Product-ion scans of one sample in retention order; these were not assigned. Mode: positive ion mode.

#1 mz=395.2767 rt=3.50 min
{"data": {"83.084": 38,"141.970": 48,"143.009": 98,"157.085": 76,"170.083": 76,"199.073": 66,"219.100": 130,"245.048": 51,"270.196": 55,"305.983": 28,"319.261": 112,"326.116": 27,"347.341": 26,"355.159": 205,"357.164": 68,"361.105": 17,"367.215": 17,"379.307": 33,"380.184": 35,"381.143": 51,"395.277": 1000}}

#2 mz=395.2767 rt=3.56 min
{"data": {"57.034": 34,"87.047": 15,"95.087": 30,"133.084": 17,"175.108": 30,"188.078": 10,"237.160": 21,"253.107": 21,"261.163": 36,"339.242": 14,"348.313": 9,"353.143": 56,"357.189": 8,"365.317": 20,"367.340": 19,"369.201": 46,"371.195": 25,"377.307": 40,"379.313": 7,"379.808": 32,"380.343": 20,"395.276": 1000}}

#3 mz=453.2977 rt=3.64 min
{"data": {"57.069": 563,"60.987": 133,"69.069": 257,"88.113": 129,"103.038": 396,"194.118": 96,"195.125": 126,"199.072": 109,"207.120": 172,"228.234": 330,"229.804": 455,"235.157": 572,"252.133": 128,"261.059": 124,"282.316": 50,"297.181": 381,"313.268": 214,"341.141": 117,"418.786": 151,"439.321": 142,"453.294": 1000}}

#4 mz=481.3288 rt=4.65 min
{"data": {"57.070": 40,"93.073": 76,"97.965": 46,"110.105": 66,"119.047": 277,"123.077": 199,"124.039": 52,"136.930": 268,"137.104": 193,"167.880": 31,"184.070": 117,"211.148": 92,"241.270": 146,"250.174": 43,"270.278": 363,"274.104": 172,"274.914": 63,"283.258": 86,"420.679": 34,"422.864": 75,"463.311": 97,"481.331": 1000}}

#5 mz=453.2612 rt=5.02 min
{"data": {"69.070": 41,"109.100": 17,"177.162": 14,"212.199": 24,"225.120": 13,"241.118": 12,"244.851": 29,"254.159": 7,"255.174": 13,"303.226": 7,"325.255": 13,"325.966": 15,"327.193": 96,"329.197": 9,"332.092": 13,"388.288": 5,"389.211": 6,"403.255": 19,"411.143": 21,"413.195": 8,"429.190": 13,"453.261": 1000}}

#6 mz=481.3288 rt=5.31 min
{"data": {"110.026": 14,"133.084": 15,"173.133": 19,"177.111": 14,"192.099": 36,"214.899": 12,"223.134": 12,"227.200": 39,"240.228": 26,"271.283": 18,"283.175": 27,"331.186": 30,"357.240": 16,"369.804": 23,"371.042": 13,"395.184": 15,"403.195": 13,"416.755": 17,"417.264": 63,"441.794": 28,"449.286": 48,"481.329": 1000}}

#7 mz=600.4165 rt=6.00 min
{"data": {"57.068": 129,"71.085": 219,"86.907": 195,"89.062": 217,"111.093": 111,"133.085": 75,"134.999": 76,"164.002": 429,"192.057": 1000,"193.058": 134,"194.051": 123,"271.203": 80,"292.122": 75,"354.190": 235,"458.408": 75,"504.460": 97,"513.343": 777,"514.352": 434,"526.381": 156,"527.380": 162,"544.409": 104,"553.470": 124}}

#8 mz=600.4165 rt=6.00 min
{"data": {"70.047": 723,"89.058": 744,"118.065": 407,"119.082": 340,"121.063": 624,"125.069": 330,"140.142": 346,"143.080": 569,"154.122": 225,"159.055": 333,"162.052": 537,"175.073": 144,"177.126": 712,"192.056": 1000,"247.812": 332,"264.269": 163,"343.285": 172,"383.916": 281,"450.232": 728,"454.215": 786,"466.421": 252,"524.175": 667}}

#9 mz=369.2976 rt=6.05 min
{"data": {"57.070": 6,"79.053": 5,"83.086": 9,"88.074": 11,"93.068": 19,"158.154": 218,"159.154": 38,"160.162": 12,"173.129": 11,"186.222": 359,"187.224": 41,"201.083": 9,"307.088": 6,"310.303": 8,"313.292": 5,"353.208": 19,"360.840": 5,"369.297": 1000}}

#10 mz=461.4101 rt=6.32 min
{"data": {"80.051": 22,"83.086": 42,"108.043": 64,"111.057": 20,"120.080": 35,"125.071": 952,"126.074": 53,"153.053": 36,"167.177": 22,"201.154": 33,"295.266": 24,"356.047": 19,"410.346": 22,"412.361": 28,"428.694": 21,"429.312": 23,"429.384": 1000,"430.386": 325,"431.393": 97,"444.391": 19,"446.437": 32,"461.408": 136}}

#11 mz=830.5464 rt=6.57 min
{"data": {"85.100": 37,"86.095": 79,"131.068": 35,"142.072": 34,"146.983": 31,"162.954": 32,"170.029": 27,"184.069": 75,"249.088": 28,"431.401": 13,"534.388": 26,"765.517": 12,"765.555": 22,"771.327": 12,"771.472": 291,"771.521": 36,"772.474": 80,"773.470": 67,"773.529": 19,"774.478": 57,"828.094": 49,"830.546": 1000}}

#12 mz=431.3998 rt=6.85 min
{"data": {"95.084": 6,"386.380": 6,"431.400": 1000}}

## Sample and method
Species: Tunicata
Instrument: 6545 Q-TOF LC/MS
Preparation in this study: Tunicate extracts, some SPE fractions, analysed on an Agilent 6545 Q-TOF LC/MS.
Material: tunicate
Method: Agilent 6545 Q-TOF LC/MS
Study: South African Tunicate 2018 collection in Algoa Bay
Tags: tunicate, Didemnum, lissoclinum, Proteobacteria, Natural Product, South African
